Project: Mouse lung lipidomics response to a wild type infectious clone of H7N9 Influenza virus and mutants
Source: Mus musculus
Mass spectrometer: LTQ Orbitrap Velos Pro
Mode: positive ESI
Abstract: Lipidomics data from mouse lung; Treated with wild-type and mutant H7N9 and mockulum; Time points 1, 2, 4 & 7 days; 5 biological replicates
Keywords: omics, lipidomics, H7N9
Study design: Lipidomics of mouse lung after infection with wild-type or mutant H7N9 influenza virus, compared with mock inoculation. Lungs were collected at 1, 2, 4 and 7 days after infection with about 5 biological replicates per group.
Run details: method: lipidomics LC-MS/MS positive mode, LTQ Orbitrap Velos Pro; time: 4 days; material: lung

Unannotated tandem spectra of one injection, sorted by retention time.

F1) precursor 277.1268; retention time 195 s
strong (>30%): 128.953
medium (5-30%): 201.088 104.992 144.927 195.039
weak (<5%): 245.077 112.979 200.083 194.953 157.050 169.985

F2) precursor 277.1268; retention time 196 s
strong (>30%): 128.933 194.996 203.052
medium (5-30%): 211.038 259.212 187.033 201.106 144.897 202.205 245.112 231.143 235.288 233.167
weak (<5%): 205.011 219.124 260.280 171.102 242.105 221.174 217.171 104.970 133.074

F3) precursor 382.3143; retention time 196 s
strong (>30%): 185.097 128.953
medium (5-30%): 351.220 295.050 144.927 169.985 338.188 279.114 308.083 103.074
weak (<5%): 218.084 350.218 132.030 127.032 261.979 94.116 336.912 272.922 364.079 323.101

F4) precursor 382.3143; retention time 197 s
strong (>30%): 338.194 300.963 300.024
medium (5-30%): 364.236 295.015 284.929 365.280 350.241 323.161 316.998 337.243 218.960 103.130 339.299 175.167 298.950
weak (<5%): 351.318 322.242 306.181 373.286 374.367 319.334

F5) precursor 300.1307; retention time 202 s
strong (>30%): 268.114 283.139
medium (5-30%): 282.014 217.991 270.160 255.218 201.892 106.104 241.016 135.981
weak (<5%): 255.937 218.928 122.025 237.061 284.205 280.339 149.085 169.973 265.123 256.929 128.124 253.118

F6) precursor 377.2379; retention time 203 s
strong (>30%): 294.895 377.242 345.229
medium (5-30%): 187.102 313.256 278.918 295.968 359.279 360.250 116.058
weak (<5%): 346.336 136.902 316.916 281.181 280.122 245.173 212.813 262.239 314.357 319.024 331.974 187.991

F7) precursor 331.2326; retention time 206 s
strong (>30%): 185.148
medium (5-30%): 199.115 256.190 187.162
weak (<5%): 116.120

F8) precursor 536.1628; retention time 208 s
strong (>30%): 299.060 281.050 149.044 415.035
medium (5-30%): 344.975 359.027 167.054 221.083 341.016 223.062 326.964 239.094 147.065
weak (<5%): 225.042 355.068 503.105 399.004 283.028

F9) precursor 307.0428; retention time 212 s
strong (>30%): 289.344 175.031 247.042
medium (5-30%): 275.232 274.281 149.086 248.185 271.042 159.118 174.148 167.143 231.104 109.133 270.142 195.117 261.262
weak (<5%): 185.025 257.222 223.271 157.133 265.088 244.958

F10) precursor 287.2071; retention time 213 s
strong (>30%): 255.122
medium (5-30%): 177.004 155.115 270.128
weak (<5%): 255.800 269.199 227.067 172.133 205.107 277.736 113.037

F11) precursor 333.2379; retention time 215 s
strong (>30%): 186.111 185.111 187.104
medium (5-30%): 257.194 200.147 258.177 256.184 199.102 188.127 201.106
weak (<5%): 111.105 202.083 189.077 115.995 300.313

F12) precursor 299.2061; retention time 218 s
strong (>30%): 198.131
medium (5-30%): 155.062 256.126 267.119 281.135 185.057
weak (<5%): 184.098 199.095 224.256 210.148 282.150 153.076 253.252 254.286 263.201

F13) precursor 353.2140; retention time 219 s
strong (>30%): 317.180 335.190 321.162 353.210
medium (5-30%): 207.088 181.069
weak (<5%): 299.211 185.083 227.100 199.059 278.174 252.194 169.095 281.331 322.183 336.007 266.254 211.169 209.119 189.154 316.129 253.169

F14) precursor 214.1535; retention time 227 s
strong (>30%): 158.031 143.126 196.215 197.160
medium (5-30%): 179.129 169.082 159.052 185.162 155.194 154.150 187.053 182.139 171.172 186.168 144.056 156.176
weak (<5%): 113.084 85.113 140.097 71.082 165.117 116.103

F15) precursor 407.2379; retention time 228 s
strong (>30%): 389.217 265.126 201.100
medium (5-30%): 375.174 263.123 377.214 242.157 199.101 228.126 261.156
weak (<5%): 297.183 254.279 197.111 116.062 185.106 159.089 256.131 332.206 151.132 211.126 390.194 223.185

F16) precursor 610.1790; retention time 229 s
strong (>30%): 355.068
medium (5-30%): 285.008 221.083 299.060 149.044 281.049 239.093 400.982 415.033 418.994
weak (<5%): 344.974 266.998 167.054 225.042 489.055 373.079 371.098 147.065

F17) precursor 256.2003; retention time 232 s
strong (>30%): 110.068 185.175 224.079
medium (5-30%): 238.228 239.218 213.147 199.190 155.107 212.188 187.175 144.062 201.179
weak (<5%): 220.250 198.216 228.217 156.135 225.172 210.119 188.115 112.080 181.203 214.110

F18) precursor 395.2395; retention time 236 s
strong (>30%): 185.127
medium (5-30%): 395.239 249.135 230.185 187.143 166.062 116.070 263.151 244.201 199.143
weak (<5%): 251.150 256.201 110.096 98.096 285.227 320.208 139.122 242.186 100.112 211.120

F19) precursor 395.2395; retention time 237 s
strong (>30%): 185.052 263.087 249.089
medium (5-30%): 230.092 244.186 187.072 320.129 256.125 199.114 285.196 242.174 377.250
weak (<5%): 251.119 218.143 363.237 326.193 185.903 211.063 110.149 116.040 350.219 366.211

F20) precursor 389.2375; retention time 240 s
strong (>30%): 289.170 288.152
medium (5-30%): 199.109 389.235 243.100 200.103 185.079 358.215 244.079 315.175 314.180 186.094
weak (<5%): 357.321 211.096 274.138 116.041 130.014 347.237 275.231 246.117 245.076 301.130

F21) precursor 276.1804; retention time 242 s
strong (>30%): 175.083 173.078 174.107 244.132
medium (5-30%): 129.988 128.024 128.986 233.136 243.142 148.025 149.062 242.150 201.182 258.115 187.161 200.223
weak (<5%): 232.007 259.152 118.077 199.127 185.131 217.133

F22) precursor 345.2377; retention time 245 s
strong (>30%): 203.164 202.162 116.070 201.159 345.239 117.073
medium (5-30%): 118.074 200.146 199.143
weak (<5%): 185.127 159.112 160.115 133.881 194.957 179.203 142.817 184.146

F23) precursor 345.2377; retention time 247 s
strong (>30%): 202.108 203.120 201.119
medium (5-30%): 200.107
weak (<5%): 199.108 116.006 159.081 117.059 270.237 269.184 160.084

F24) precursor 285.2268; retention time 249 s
strong (>30%): 186.057 185.081
medium (5-30%): 144.050 229.119 143.082 201.121
weak (<5%): 228.114 202.060 243.122 198.094 217.171 197.097 142.066 269.140

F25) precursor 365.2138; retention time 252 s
strong (>30%): 174.081 347.288 333.247
medium (5-30%): 320.212 252.240 305.248 278.175 264.195 329.156 263.303 319.193 199.146 284.999 321.274 232.220 152.045
weak (<5%): 99.082 265.052 223.172 348.190 219.208 276.258

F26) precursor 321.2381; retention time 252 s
strong (>30%): 321.238 188.147 189.149 187.143
medium (5-30%): 116.070 117.073
weak (<5%): 118.074 102.088 109.997

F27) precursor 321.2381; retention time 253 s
strong (>30%): 189.074 188.079 187.066
medium (5-30%): 303.163
weak (<5%): 289.251 189.815 116.141

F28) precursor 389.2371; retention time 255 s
strong (>30%): 288.199
medium (5-30%): 199.100 243.138 357.237 314.207 185.094
weak (<5%): 274.240 116.034 346.244 300.202 130.039 211.062 245.111 325.167 187.092

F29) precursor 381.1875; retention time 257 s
strong (>30%): 363.205 345.140
medium (5-30%): 199.116 349.206 353.254 190.909 327.269 364.033 361.138 187.143 283.209 311.211 343.861 143.090 263.097 298.955 317.393 275.118
weak (<5%): 318.129 207.207 189.223 255.281

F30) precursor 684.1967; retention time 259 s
strong (>30%): 359.026 341.016 149.044 285.008 225.041 221.083
medium (5-30%): 355.067 281.050 299.060 239.093 400.981 167.055 324.987 342.994 266.999 223.063 418.987
weak (<5%): 402.745 241.770 310.929 446.746 448.836

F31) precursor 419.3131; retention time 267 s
strong (>30%): 275.003 127.073 293.219 401.208
medium (5-30%): 149.006 265.320 402.114 387.298 199.140 376.966 359.368 374.340 289.153 167.073 338.278 383.258
weak (<5%): 154.994 362.331 321.192 373.147 364.386 168.980

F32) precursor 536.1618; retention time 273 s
strong (>30%): 299.060 281.049 149.044 415.034
medium (5-30%): 344.974 359.026 167.054 221.083 341.016 223.062 326.964 239.093
weak (<5%): 147.065 225.042 355.068 503.106 297.081 283.027

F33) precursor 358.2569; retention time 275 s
strong (>30%): 155.026 313.158 299.156 137.058
medium (5-30%): 295.172 85.088 281.229 81.112 144.986 95.082 340.186 179.145 341.137 246.164 161.153 245.138 197.017 326.247 156.989 115.091
weak (<5%): 215.131 322.823

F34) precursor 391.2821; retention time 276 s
strong (>30%): 280.147 148.975 279.209 113.006 149.910
medium (5-30%): 347.006 374.323 167.014 329.194 114.147 262.168 360.223 375.218 168.004 261.296
weak (<5%): 123.083 97.118 357.140 137.081 290.912 99.121 125.033

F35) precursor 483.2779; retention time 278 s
strong (>30%): 451.327 187.104
medium (5-30%): 185.128
weak (<5%): 329.244 199.119 361.321 116.018 350.251 187.837 452.305 229.206

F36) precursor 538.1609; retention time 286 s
strong (>30%): 301.057 299.060 149.044 283.047 417.033 281.050 300.061
medium (5-30%): 282.050 346.972 151.041 221.083 167.054 361.023 416.035 343.015 223.063 415.034 150.043 345.977 344.974 147.065 222.083

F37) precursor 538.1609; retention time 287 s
strong (>30%): 521.183 505.110
medium (5-30%): 283.011 520.499 281.050 281.992
weak (<5%): 493.174 506.155 347.373 223.135

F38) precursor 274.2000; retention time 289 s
strong (>30%): 173.081 257.083 229.173
medium (5-30%): 186.097 127.961 242.163 256.214 187.096 147.145 185.202 203.073 214.112 197.043 199.204 173.944 204.208 211.109
weak (<5%): 233.953 116.132 239.154 142.124 196.158

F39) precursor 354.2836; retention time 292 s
strong (>30%): 103.061 175.033 337.274
medium (5-30%): 336.251 309.088
weak (<5%): 319.262 291.159 301.290 312.161 266.923 236.137 322.197 199.098 200.176 280.197 308.185 119.064 318.332 310.352 151.164 207.266 185.141

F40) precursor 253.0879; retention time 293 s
strong (>30%): 235.099
medium (5-30%): 217.221 195.069 207.233 175.043 141.154 221.060 211.074 169.188 208.197 181.131 225.229
weak (<5%): 193.123 197.093 113.073 147.115 236.252 133.033 97.090 166.101 119.137 189.120

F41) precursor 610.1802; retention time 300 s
strong (>30%): 355.068 285.008
medium (5-30%): 221.083 299.060 149.044 281.050 239.093 400.982 415.035 418.994
weak (<5%): 344.976 266.997 225.042 167.054 489.057 425.323 373.078 147.065 326.965

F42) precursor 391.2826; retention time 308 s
strong (>30%): 279.104 148.959 113.045
medium (5-30%): 261.012 166.959 373.219
weak (<5%): 359.191 374.203 346.254 199.047 317.207 279.923 150.138

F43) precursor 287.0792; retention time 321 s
strong (>30%): 177.073
medium (5-30%): 187.083 269.162 270.191 227.040 255.180 185.204 143.188
weak (<5%): 144.166 203.120 259.074 242.242 252.258 155.099 215.127 244.303 229.138 213.221 202.121 271.102 212.180 225.060

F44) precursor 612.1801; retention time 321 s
strong (>30%): 357.066 355.068 356.069 221.083
medium (5-30%): 285.008 149.044 287.005 301.056 239.093 281.049 299.059 417.033 402.979 223.078 286.009 283.046 222.083 300.064 151.041 346.972 241.090 282.050

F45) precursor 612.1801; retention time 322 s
strong (>30%): 357.048 355.044 356.122
medium (5-30%): 579.221 595.176 594.431 373.081 371.164 549.420
weak (<5%): 283.052 222.197 223.050 491.208 281.101 567.207 593.420 576.515 427.372 415.193 221.116 297.146 282.120

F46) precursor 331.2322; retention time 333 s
strong (>30%): 185.125
medium (5-30%): 199.140 256.208 187.116
weak (<5%): 253.023 313.200 255.048 116.037

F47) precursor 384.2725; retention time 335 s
strong (>30%): 163.108 325.195
medium (5-30%): 85.035 205.093 339.105 181.119 187.179 307.182 366.269 103.054 337.303 223.230 175.129 121.047 145.007 177.204 321.233 367.219 161.159 107.058 137.105 213.135

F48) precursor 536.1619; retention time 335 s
strong (>30%): 299.060 281.050 149.044 415.034
medium (5-30%): 344.975 359.027 167.054 221.083 341.016 223.062 239.094 326.964
weak (<5%): 225.042 147.065 503.103 283.028 355.069 297.080

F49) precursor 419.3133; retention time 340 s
strong (>30%): 275.051 127.058
medium (5-30%): 293.122 401.386 374.347 149.018 402.195 265.257 383.186 359.183 356.242 384.200
weak (<5%): 387.409 331.245 400.660 360.813 125.936 343.109 371.089 403.140 377.862 221.158

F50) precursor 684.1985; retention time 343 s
strong (>30%): 359.026 341.016 355.068 221.083
medium (5-30%): 149.044 429.086 225.042 285.008 239.093 281.050 299.059 400.980 418.996 167.054 223.062
weak (<5%): 475.001 266.998 415.033 190.787 258.920 122.942 197.130

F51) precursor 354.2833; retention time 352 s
strong (>30%): 103.009 175.027 337.196
medium (5-30%): 336.190 309.275
weak (<5%): 319.294 175.788 266.177 267.092 296.172 291.108 301.363 294.233 318.324

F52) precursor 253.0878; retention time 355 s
strong (>30%): 235.115
medium (5-30%): 195.068 211.035 193.060 207.258 197.202 176.990 175.073
weak (<5%): 111.114 221.211 165.128 179.166 235.953 125.143 133.124 181.165 153.134 137.126 168.992 97.097 188.242 161.174

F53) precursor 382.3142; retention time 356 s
strong (>30%): 103.065 364.243 175.053 337.254 365.289
medium (5-30%): 319.241 346.261 347.345 323.192 350.391 186.114 305.276 307.309 220.280 243.153
weak (<5%): 283.186 279.156 341.935 250.110 262.111 299.167 339.960

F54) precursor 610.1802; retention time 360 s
strong (>30%): 355.068 285.008 221.083
medium (5-30%): 299.060 149.044 281.049 400.983 239.093 415.034 418.994 344.974 266.997
weak (<5%): 167.054 225.042 268.978 339.037 425.323 147.065 359.026 489.050

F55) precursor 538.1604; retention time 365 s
strong (>30%): 301.057 149.044 299.060 283.046 417.033 281.049 300.060 282.050 346.972
medium (5-30%): 151.041 167.055 361.024 223.063 343.013 221.083 416.033 415.034 344.974 147.065 150.042 225.056 359.028

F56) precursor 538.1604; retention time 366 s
strong (>30%): 521.159 505.167
medium (5-30%): 283.075 281.153 282.011
weak (<5%): 519.755 465.181 506.398 457.320 504.218 522.108 475.227 299.110 480.303 440.477

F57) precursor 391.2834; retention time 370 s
strong (>30%): 148.925 279.102 113.087
medium (5-30%): 260.992 166.979 373.235
weak (<5%): 277.892 346.263 374.219 391.287 279.958 328.240 237.250 349.198 347.422 287.992

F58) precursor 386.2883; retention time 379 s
strong (>30%): 386.293 183.085 327.248 341.216
medium (5-30%): 145.072 323.243 165.097 85.097 109.020 207.111 189.096 369.319 309.271 225.201 243.189
weak (<5%): 329.087 354.262 204.191 242.130 123.068 341.856 282.896

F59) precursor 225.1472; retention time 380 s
strong (>30%): 207.163
medium (5-30%): 179.115 189.144 165.118 151.132 109.068 123.103 183.046 155.080 111.124 197.190
weak (<5%): 208.131 169.100 137.076 113.141 125.008 161.193 183.972 180.016 208.939 127.167 135.058

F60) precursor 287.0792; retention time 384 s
strong (>30%): 177.090 269.160
medium (5-30%): 270.295 185.123 227.138 187.097 242.214 231.248 255.261 186.166 178.006
weak (<5%): 213.193 175.141 251.066 229.224 205.158 243.141 143.169 174.149 224.995 259.259 211.101
